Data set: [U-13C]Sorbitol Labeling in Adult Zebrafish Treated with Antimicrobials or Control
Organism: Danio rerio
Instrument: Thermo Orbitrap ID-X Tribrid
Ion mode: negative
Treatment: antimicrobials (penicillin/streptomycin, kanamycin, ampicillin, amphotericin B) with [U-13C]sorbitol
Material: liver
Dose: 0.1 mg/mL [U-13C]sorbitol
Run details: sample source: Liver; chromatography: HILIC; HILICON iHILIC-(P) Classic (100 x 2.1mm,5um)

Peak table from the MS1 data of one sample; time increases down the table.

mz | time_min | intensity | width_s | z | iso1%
161.046 | 10.12 | 2.9e3 | 14 | - | -
78.959 | 10.13 | 2.1e4 | 4 | - | -
173.423 | 10.14 | 3.1e3 | 20 | - | -
250.030 | 10.14 | 3.0e3 | 10 | - | -
141.012 | 10.15 | 2.4e3 | 5 | - | -
87.009 | 10.16 | 8.9e3 | 7 | - | -
181.038 | 10.16 | 3.5e3 | 5 | - | -
156.991 | 10.18 | 2.7e4 | 39 | - | -
120.038 | 10.18 | 2.1e4 | 9 | 1 | 9
141.019 | 10.18 | 1.8e4 | 22 | 1 | 6
121.031 | 10.18 | 4.2e3 | 11 | - | -
136.863 | 10.20 | 2.5e3 | 16 | - | -
87.009 | 10.21 | 1.2e4 | 16 | - | -
141.012 | 10.21 | 3.5e3 | 10 | - | -
94.981 | 10.22 | 4.8e4 | 15 | - | -
349.075 | 10.22 | 3.1e3 | 11 | - | -
124.041 | 10.24 | 4.0e3 | 7 | - | -
156.998 | 10.24 | 2.9e3 | 12 | - | -
98.025 | 10.25 | 8.1e3 | 14 | - | -
100.004 | 10.25 | 2.7e3 | 17 | - | -
134.894 | 10.27 | 4.7e3 | 33 | - | -
116.928 | 10.27 | 3.5e3 | 26 | - | -
111.020 | 10.27 | 3.2e3 | 13 | - | -
141.020 | 10.29 | 1.9e4 | 22 | - | -
76.970 | 10.29 | 4.0e3 | 52 | - | -
88.040 | 10.30 | 1.8e4 | 13 | - | -
223.021 | 10.31 | 3.7e3 | 5 | - | -
101.061 | 10.32 | 6.5e3 | 32 | - | -
236.015 | 10.32 | 4.0e3 | 8 | - | -
114.019 | 10.32 | 3.4e3 | 20 | - | -
160.061 | 10.32 | 2.9e3 | 7 | - | -
214.033 | 10.33 | 2.5e3 | 8 | - | -
127.001 | 10.34 | 4.1e3 | 36 | - | -
102.056 | 10.34 | 2.7e3 | 5 | - | -
113.989 | 10.34 | 2.6e3 | 6 | - | -
120.038 | 10.35 | 2.4e4 | 5 | - | -
130.087 | 10.35 | 2.3e4 | 62 | - | -
143.107 | 10.35 | 4.1e3 | 57 | - | -
88.004 | 10.35 | 2.9e3 | 5 | - | -
135.045 | 10.35 | 2.8e3 | 38 | - | -
201.026 | 10.37 | 4.7e3 | 7 | - | -
87.045 | 10.37 | 2.4e3 | 10 | - | -
141.013 | 10.39 | 5.5e3 | 2 | - | -
94.981 | 10.40 | 4.9e4 | 11 | - | -
116.929 | 10.40 | 2.6e3 | 3 | - | -
273.038 | 10.43 | 5.1e3 | 9 | - | -
146.025 | 10.43 | 5.1e3 | 63 | - | -
162.040 | 10.43 | 3.7e3 | 7 | - | -
286.974 | 10.43 | 2.9e3 | 22 | - | -
156.998 | 10.43 | 2.9e3 | 8 | - | -
141.012 | 10.45 | 3.8e3 | 6 | - | -
145.050 | 10.46 | 1.1e4 | 24 | - | -
151.043 | 10.46 | 4.2e3 | 19 | - | -
145.970 | 10.46 | 2.9e3 | 22 | - | -
142.996 | 10.46 | 2.8e3 | 54 | - | -
174.993 | 10.46 | 2.5e3 | 8 | - | -
141.020 | 10.47 | 2.4e4 | 10 | - | -
143.991 | 10.48 | 9.1e3 | 33 | - | -
167.997 | 10.48 | 4.1e3 | 8 | - | -
87.003 | 10.48 | 3.9e3 | 47 | - | -
116.035 | 10.48 | 3.3e3 | 27 | - | -
120.038 | 10.49 | 2.4e4 | 8 | - | -
173.424 | 10.49 | 3.0e3 | 15 | - | -
121.031 | 10.51 | 5.5e3 | 22 | - | -
112.999 | 10.52 | 9.1e3 | 50 | - | -
223.020 | 10.52 | 9.0e3 | 21 | - | -
103.040 | 10.54 | 2.5e4 | 65 | - | -
171.006 | 10.54 | 1.1e4 | 2 | - | -
246.981 | 10.54 | 4.8e3 | 18 | - | -
116.929 | 10.54 | 3.1e3 | 4 | - | -
134.895 | 10.54 | 2.9e3 | 8 | - | -
156.998 | 10.54 | 2.7e3 | 7 | - | -
116.036 | 10.54 | 2.5e3 | 4 | - | -
99.006 | 10.55 | 2.4e4 | 47 | - | -
113.989 | 10.55 | 3.7e3 | 9 | - | -
278.941 | 10.55 | 2.8e3 | 20 | - | -
204.970 | 10.56 | 6.0e3 | 18 | - | -
181.009 | 10.56 | 5.7e3 | 25 | - | -
142.020 | 10.57 | 6.1e4 | 59 | 1 | 14
119.947 | 10.57 | 3.9e3 | 18 | - | -
270.942 | 10.57 | 3.5e3 | 17 | - | -
121.031 | 10.58 | 5.6e3 | 8 | - | -
196.940 | 10.58 | 2.8e3 | 5 | - | -
125.900 | 10.59 | 3.9e4 | 7 | - | -
68.996 | 10.60 | 4.4e4 | 27 | - | -
78.959 | 10.60 | 1.1e4 | 4 | - | -
130.060 | 10.60 | 2.8e3 | 10 | - | -
94.981 | 10.61 | 4.1e4 | 5 | - | -
196.938 | 10.61 | 4.6e3 | 47 | - | -
111.020 | 10.61 | 2.9e3 | 7 | - | -
75.009 | 10.62 | 1.3e4 | 30 | - | -
248.975 | 10.62 | 3.6e3 | 5 | - | -
136.863 | 10.63 | 2.8e3 | 8 | - | -
227.201 | 10.63 | 2.5e3 | 42 | - | -
96.970 | 10.64 | 1.5e4 | 15 | - | -
85.029 | 10.65 | 2.7e3 | 4 | - | -
335.013 | 10.66 | 4.2e3 | 10 | - | -
134.865 | 10.66 | 3.8e3 | 60 | - | -
156.998 | 10.67 | 3.0e3 | 5 | - | -
365.002 | 10.67 | 2.8e3 | 7 | - | -
253.009 | 10.68 | 1.4e4 | 9 | - | -
174.016 | 10.68 | 7.2e3 | 8 | - | -
356.995 | 10.68 | 3.7e3 | 11 | - | -
343.020 | 10.69 | 2.6e3 | 7 | - | -
78.959 | 10.70 | 5.6e4 | 8 | - | -
141.020 | 10.70 | 2.1e4 | 19 | - | -
174.986 | 10.70 | 2.8e3 | 57 | - | -
123.989 | 10.70 | 2.7e3 | 54 | - | -
122.025 | 10.70 | 2.7e3 | 5 | - | -
172.011 | 10.72 | 4.7e3 | 2 | - | -
181.010 | 10.72 | 3.1e3 | 3 | - | -
201.027 | 10.72 | 2.9e3 | 5 | - | -
193.035 | 10.73 | 5.3e3 | 25 | - | -
134.866 | 10.73 | 5.2e3 | 20 | - | -
125.900 | 10.75 | 4.0e4 | 10 | - | -
121.039 | 10.75 | 3.9e3 | 57 | - | -
118.023 | 10.75 | 3.7e3 | 4 | - | -
323.029 | 10.76 | 2.5e4 | 8 | 1 | 7
116.973 | 10.77 | 2.5e3 | 6 | - | -
113.989 | 10.78 | 3.7e3 | 9 | - | -
173.424 | 10.78 | 3.1e3 | 13 | - | -
204.972 | 10.78 | 2.4e3 | 5 | - | -
141.020 | 10.80 | 2.0e4 | 19 | - | -
286.973 | 10.80 | 3.0e3 | 12 | - | -
115.040 | 10.81 | 7.0e3 | 32 | - | -
75.009 | 10.81 | 3.5e3 | 5 | - | -
94.981 | 10.82 | 4.4e4 | 5 | - | -
116.972 | 10.82 | 3.5e3 | 47 | - | -
127.002 | 10.82 | 2.8e3 | 4 | - | -
125.900 | 10.83 | 3.4e4 | 7 | - | -
116.928 | 10.83 | 4.3e3 | 8 | - | -
151.044 | 10.83 | 3.3e3 | 3 | - | -
300.049 | 10.85 | 3.7e3 | 9 | - | -
114.936 | 10.86 | 2.6e4 | 15 | - | -
141.011 | 10.87 | 3.2e3 | 4 | - | -
141.020 | 10.88 | 2.2e4 | 13 | - | -
82.041 | 10.88 | 3.2e3 | 11 | - | -
101.061 | 10.88 | 3.2e3 | 6 | - | -
129.056 | 10.88 | 3.0e3 | 6 | - | -
106.041 | 10.89 | 2.5e3 | 9 | - | -
99.008 | 10.91 | 6.7e3 | 15 | - | -
68.996 | 10.92 | 2.7e4 | 4 | - | -
141.014 | 10.92 | 6.2e3 | 5 | - | -
125.900 | 10.94 | 3.4e4 | 4 | - | -
180.031 | 10.94 | 2.9e3 | 10 | - | -
141.020 | 10.95 | 2.1e4 | 11 | - | -
121.031 | 10.95 | 4.3e3 | 10 | - | -
256.238 | 10.95 | 2.5e3 | 8 | - | -
156.998 | 10.95 | 2.5e3 | 6 | - | -
222.015 | 10.96 | 1.1e4 | 7 | - | -
326.000 | 10.96 | 3.1e3 | 8 | - | -
229.012 | 10.97 | 1.1e4 | 8 | - | -
243.011 | 10.97 | 4.9e3 | 10 | 1 | 12
223.021 | 10.97 | 3.6e3 | 8 | - | -
239.034 | 10.97 | 3.6e3 | 8 | - | -
120.038 | 10.98 | 1.7e4 | 6 | - | -
304.018 | 10.98 | 3.3e3 | 8 | - | -
94.981 | 10.99 | 3.9e4 | 4 | - | -
76.970 | 11.00 | 2.8e3 | 13 | - | -
131.035 | 11.01 | 1.4e4 | 10 | - | -
121.031 | 11.01 | 3.2e3 | 7 | - | -
193.036 | 11.01 | 2.6e3 | 16 | - | -
168.991 | 11.02 | 1.7e4 | 8 | - | -
101.025 | 11.03 | 4.1e3 | 9 | - | -
174.041 | 11.04 | 4.3e4 | 5 | 1 | 2
125.900 | 11.04 | 3.0e4 | 10 | - | -
176.938 | 11.05 | 3.7e3 | 4 | - | -
217.119 | 11.05 | 2.8e3 | 7 | - | -
298.932 | 11.06 | 2.6e3 | 6 | - | -
98.974 | 11.07 | 7.3e3 | 2 | - | -
201.027 | 11.07 | 3.3e3 | 7 | - | -
237.989 | 11.08 | 3.1e3 | 7 | - | -
159.967 | 11.08 | 2.8e3 | 11 | - | -
147.948 | 11.09 | 2.9e3 | 8 | - | -
132.946 | 11.09 | 2.7e3 | 11 | - | -
122.907 | 11.10 | 4.1e3 | 9 | - | -
75.009 | 11.10 | 3.4e3 | 4 | - | -
510.860 | 11.10 | 2.5e3 | 8 | - | -
174.959 | 11.11 | 2.7e3 | 8 | - | -
140.919 | 11.12 | 3.7e3 | 7 | - | -
122.908 | 11.12 | 2.4e3 | 10 | - | -
292.924 | 11.13 | 3.7e4 | 7 | - | -
216.928 | 11.13 | 1.3e4 | 13 | - | -
412.883 | 11.13 | 6.9e3 | 11 | - | -
174.042 | 11.13 | 6.2e3 | 6 | - | -
174.948 | 11.13 | 6.0e3 | 14 | - | -
445.018 | 11.13 | 4.3e3 | 10 | - | -
272.934 | 11.13 | 4.1e3 | 13 | - | -
131.036 | 11.13 | 2.7e3 | 5 | - | -
347.041 | 11.14 | 6.1e4 | 10 | 1 | 8
174.947 | 11.14 | 1.1e4 | 14 | - | -
156.992 | 11.14 | 7.9e3 | 6 | - | -
216.930 | 11.14 | 7.7e3 | 10 | - | -
390.901 | 11.14 | 5.3e3 | 8 | - | -
130.088 | 11.14 | 4.2e3 | 7 | - | -
198.920 | 11.14 | 2.4e3 | 7 | - | -
173.423 | 11.15 | 3.0e3 | 10 | - | -
141.014 | 11.16 | 5.0e3 | 10 | - | -
198.918 | 11.18 | 3.8e3 | 13 | - | -
314.906 | 11.19 | 8.8e3 | 14 | - | -
293.178 | 11.19 | 3.8e3 | 7 | - | -
116.073 | 11.19 | 2.7e3 | 2 | - | -
75.009 | 11.20 | 3.4e3 | 4 | - | -
194.952 | 11.20 | 3.3e3 | 9 | - | -
434.865 | 11.21 | 3.2e3 | 14 | - | -
159.965 | 11.22 | 7.1e3 | 16 | - | -
182.012 | 11.22 | 2.5e3 | 3 | - | -
99.007 | 11.23 | 6.0e3 | 4 | - | -
336.888 | 11.23 | 5.7e3 | 13 | - | -
124.041 | 11.23 | 2.6e3 | 18 | - | -
101.025 | 11.24 | 4.2e3 | 11 | - | -
272.935 | 11.24 | 2.6e3 | 3 | - | -
270.104 | 11.24 | 2.5e3 | 5 | - | -
96.967 | 11.25 | 4.3e3 | 7 | - | -
456.847 | 11.25 | 3.1e3 | 8 | - | -
298.931 | 11.26 | 4.3e3 | 14 | - | -
112.052 | 11.27 | 7.7e3 | 10 | - | -
173.424 | 11.27 | 2.7e3 | 4 | - | -
128.036 | 11.28 | 2.4e3 | 7 | - | -
182.013 | 11.29 | 3.5e3 | 8 | - | -
181.947 | 11.29 | 3.3e3 | 14 | - | -
98.974 | 11.29 | 3.2e3 | 10 | - | -
154.062 | 11.31 | 2.7e3 | 14 | - | -
156.947 | 11.32 | 3.8e3 | 11 | - | -
201.027 | 11.32 | 3.2e3 | 4 | - | -
125.900 | 11.33 | 4.0e4 | 9 | - | -
120.038 | 11.33 | 1.6e4 | 10 | - | -
121.031 | 11.33 | 4.3e3 | 7 | - | -
113.000 | 11.33 | 3.7e3 | 16 | - | -
260.975 | 11.34 | 5.6e3 | 21 | - | -
294.915 | 11.34 | 2.4e3 | 21 | - | -
116.972 | 11.35 | 2.8e3 | 15 | - | -
136.863 | 11.35 | 2.5e3 | 7 | - | -
76.970 | 11.35 | 2.5e3 | 5 | - | -
134.047 | 11.36 | 2.7e3 | 15 | - | -
294.179 | 11.36 | 2.7e3 | 25 | - | -
141.011 | 11.37 | 3.5e3 | 5 | - | -
82.041 | 11.38 | 3.4e3 | 5 | - | -
101.061 | 11.38 | 2.9e3 | 4 | - | -
157.050 | 11.38 | 2.5e3 | 53 | - | -
111.020 | 11.38 | 2.5e3 | 8 | - | -
141.020 | 11.39 | 2.3e4 | 31 | 1 | 5
140.917 | 11.40 | 5.9e3 | 14 | - | -
282.958 | 11.40 | 4.5e3 | 19 | - | -
134.866 | 11.42 | 4.9e3 | 35 | - | -
156.991 | 11.44 | 2.7e4 | 94 | - | -
229.012 | 11.44 | 1.1e4 | 11 | - | -
125.900 | 11.45 | 4.1e4 | 12 | 1 | 1
103.040 | 11.45 | 2.5e4 | 29 | - | -
130.087 | 11.46 | 2.0e4 | 33 | - | -
130.060 | 11.46 | 2.6e3 | 4 | - | -
141.020 | 11.47 | 2.3e4 | 13 | - | -
143.991 | 11.47 | 7.4e3 | 18 | - | -
127.001 | 11.47 | 3.4e3 | 34 | - | -
180.031 | 11.47 | 2.6e3 | 9 | - | -
204.970 | 11.48 | 3.8e3 | 13 | - | -
98.025 | 11.48 | 3.6e3 | 24 | - | -
113.989 | 11.48 | 2.9e3 | 10 | - | -
99.020 | 11.49 | 3.8e3 | 2 | - | -
126.031 | 11.49 | 3.0e3 | 11 | - | -
196.940 | 11.52 | 3.3e3 | 7 | - | -
127.898 | 11.52 | 2.8e3 | 6 | - | -
181.010 | 11.53 | 2.6e3 | 10 | - | -
116.929 | 11.53 | 2.5e3 | 14 | - | -
558.065 | 11.54 | 2.5e3 | 9 | - | -
89.026 | 11.56 | 2.9e3 | 2 | - | -
322.044 | 11.57 | 3.5e3 | 10 | - | -
101.061 | 11.57 | 3.4e3 | 5 | - | -
329.987 | 11.57 | 3.2e3 | 10 | - | -
147.030 | 11.60 | 3.8e4 | 7 | 1 | 5
221.060 | 11.61 | 3.0e3 | 8 | - | -
232.010 | 11.62 | 2.8e4 | 8 | 1 | 5
314.014 | 11.62 | 5.9e3 | 10 | - | -
421.065 | 11.62 | 4.4e3 | 6 | - | -
177.040 | 11.62 | 2.7e3 | 24 | - | -
192.018 | 11.63 | 3.2e4 | 7 | - | -
120.981 | 11.63 | 5.1e3 | 10 | - | -
129.019 | 11.63 | 3.2e3 | 13 | - | -
96.971 | 11.64 | 7.3e3 | 8 | - | -
136.863 | 11.64 | 2.6e3 | 4 | - | -
128.011 | 11.64 | 2.5e3 | 4 | - | -
141.020 | 11.65 | 2.3e4 | 28 | - | -
210.034 | 11.65 | 4.2e3 | 7 | - | -
210.035 | 11.65 | 4.0e3 | 8 | - | -
443.046 | 11.65 | 2.7e3 | 5 | - | -
94.981 | 11.67 | 4.9e4 | 30 | - | -
76.970 | 11.67 | 2.8e3 | 3 | - | -
141.013 | 11.68 | 9.2e3 | 2 | - | -
121.031 | 11.68 | 5.9e3 | 5 | - | -
114.936 | 11.70 | 2.6e4 | 25 | - | -
156.998 | 11.70 | 2.5e3 | 8 | - | -
73.030 | 11.71 | 3.2e4 | 45 | - | -
120.038 | 11.71 | 2.3e4 | 3 | - | -
445.053 | 11.71 | 3.2e3 | 7 | - | -
116.035 | 11.71 | 2.9e3 | 51 | - | -
606.074 | 11.72 | 6.0e4 | 8 | 1 | 19
302.533 | 11.72 | 1.3e4 | 8 | 2 | 32
102.056 | 11.72 | 3.5e3 | 16 | - | -
241.012 | 11.72 | 2.5e3 | 8 | - | -
125.900 | 11.74 | 3.6e4 | 10 | - | -
628.056 | 11.74 | 6.0e3 | 8 | - | -
609.084 | 11.74 | 5.8e3 | 9 | 1 | 24
203.105 | 11.74 | 3.2e3 | 4 | - | -
110.024 | 11.74 | 3.1e3 | 39 | - | -
120.038 | 11.75 | 2.4e4 | 3 | - | -
156.998 | 11.75 | 2.7e3 | 4 | - | -
113.989 | 11.76 | 2.9e3 | 12 | - | -
203.103 | 11.77 | 6.0e3 | 8 | - | -
146.017 | 11.77 | 3.2e3 | 8 | - | -
134.895 | 11.77 | 2.8e3 | 5 | - | -
130.060 | 11.77 | 2.4e3 | 8 | - | -
141.013 | 11.78 | 8.7e3 | 7 | - | -
99.020 | 11.78 | 3.2e3 | 15 | - | -
180.031 | 11.79 | 3.0e3 | 8 | - | -
101.024 | 11.80 | 3.4e4 | 5 | - | -
156.946 | 11.80 | 1.2e4 | 36 | - | -
124.041 | 11.81 | 2.8e3 | 6 | - | -
181.010 | 11.81 | 2.4e3 | 4 | - | -
134.894 | 11.83 | 4.3e3 | 106 | - | -
106.041 | 11.83 | 3.9e3 | 17 | - | -
151.043 | 11.83 | 3.9e3 | 30 | - | -
76.970 | 11.83 | 2.9e3 | 3 | - | -
114.936 | 11.84 | 2.8e4 | 5 | - | -
173.424 | 11.84 | 3.0e3 | 11 | - | -
141.020 | 11.85 | 2.4e4 | 20 | - | -
119.037 | 11.85 | 1.3e4 | 21 | - | -
143.035 | 11.85 | 6.0e3 | 130 | - | -
174.961 | 11.85 | 2.8e3 | 15 | - | -
121.031 | 11.87 | 5.3e3 | 16 | - | -
78.959 | 11.88 | 5.6e4 | 2 | - | -
259.022 | 11.88 | 2.0e4 | 8 | 1 | 7
265.042 | 11.88 | 5.0e3 | 8 | - | -
120.038 | 11.91 | 2.1e4 | 5 | - | -
141.013 | 11.91 | 7.6e3 | 2 | - | -
119.032 | 11.91 | 3.3e3 | 2 | - | -
114.936 | 11.92 | 3.0e4 | 19 | - | -
111.020 | 11.92 | 4.3e3 | 44 | - | -
448.004 | 11.92 | 3.6e3 | 10 | - | -
101.061 | 11.92 | 2.7e3 | 4 | - | -
88.004 | 11.92 | 2.4e3 | 10 | - | -
125.900 | 11.94 | 4.4e4 | 10 | - | -
141.020 | 11.96 | 2.1e4 | 16 | - | -
124.041 | 11.96 | 2.9e3 | 8 | - | -
123.989 | 11.96 | 2.7e3 | 16 | - | -
143.071 | 11.97 | 3.7e3 | 33 | - | -
112.999 | 11.98 | 8.9e3 | 56 | - | -
149.944 | 11.98 | 5.2e3 | 56 | - | -
119.947 | 11.98 | 2.6e3 | 11 | - | -
173.424 | 11.98 | 2.6e3 | 5 | - | -
128.010 | 11.99 | 3.8e3 | 37 | - | -
82.041 | 11.99 | 3.0e3 | 7 | - | -
180.031 | 11.99 | 2.6e3 | 22 | - | -
119.037 | 12.00 | 1.2e4 | 27 | - | -
87.009 | 12.00 | 1.0e4 | 56 | - | -
201.027 | 12.02 | 3.8e3 | 13 | - | -
115.041 | 12.02 | 2.8e3 | 6 | - | -
113.000 | 12.03 | 3.0e3 | 6 | - | -
156.998 | 12.03 | 2.4e3 | 29 | - | -
78.959 | 12.04 | 3.8e4 | 3 | - | -
120.038 | 12.04 | 1.6e4 | 5 | - | -
165.019 | 12.04 | 7.6e3 | 15 | - | -
141.013 | 12.04 | 7.0e3 | 3 | - | -
246.983 | 12.04 | 2.6e3 | 8 | - | -
116.036 | 12.04 | 2.5e3 | 4 | - | -
125.900 | 12.05 | 3.8e4 | 5 | - | -
122.025 | 12.05 | 3.2e3 | 7 | - | -
102.057 | 12.06 | 2.6e3 | 4 | - | -
141.023 | 12.07 | 4.8e3 | 4 | - | -
88.004 | 12.07 | 2.7e3 | 9 | - | -
101.061 | 12.08 | 2.8e3 | 4 | - | -
204.972 | 12.08 | 2.6e3 | 4 | - | -
78.959 | 12.10 | 2.7e4 | 5 | - | -
71.014 | 12.10 | 3.4e3 | 3 | - | -
147.031 | 12.12 | 2.7e3 | 3 | - | -
289.033 | 12.14 | 6.4e3 | 8 | 1 | 12
165.020 | 12.14 | 3.5e3 | 7 | - | -
136.024 | 12.14 | 2.9e3 | 4 | - | -
141.012 | 12.14 | 2.5e3 | 6 | - | -
78.959 | 12.15 | 1.4e4 | 4 | - | -
101.025 | 12.15 | 4.9e3 | 7 | - | -
236.999 | 12.15 | 2.7e3 | 10 | - | -
72.993 | 12.15 | 2.6e3 | 5 | - | -
71.014 | 12.17 | 7.6e3 | 7 | - | -
135.018 | 12.18 | 1.5e4 | 7 | - | -
278.943 | 12.18 | 2.4e3 | 7 | - | -
117.020 | 12.19 | 4.0e3 | 7 | - | -
173.424 | 12.20 | 3.1e3 | 15 | - | -
71.014 | 12.21 | 2.9e3 | 4 | - | -
125.900 | 12.22 | 3.8e4 | 12 | - | -
141.020 | 12.22 | 2.3e4 | 10 | - | -
88.041 | 12.22 | 3.3e3 | 3 | - | -
362.051 | 12.25 | 3.1e4 | 9 | 1 | 11
78.959 | 12.25 | 1.9e4 | 4 | - | -
112.052 | 12.25 | 5.6e3 | 12 | - | -
87.009 | 12.25 | 4.6e3 | 7 | - | -
196.940 | 12.25 | 4.3e3 | 13 | - | -
256.236 | 12.26 | 3.5e3 | 60 | - | -
89.026 | 12.26 | 2.6e3 | 4 | - | -
73.030 | 12.27 | 2.0e4 | 5 | - | -
120.038 | 12.27 | 1.7e4 | 7 | - | -
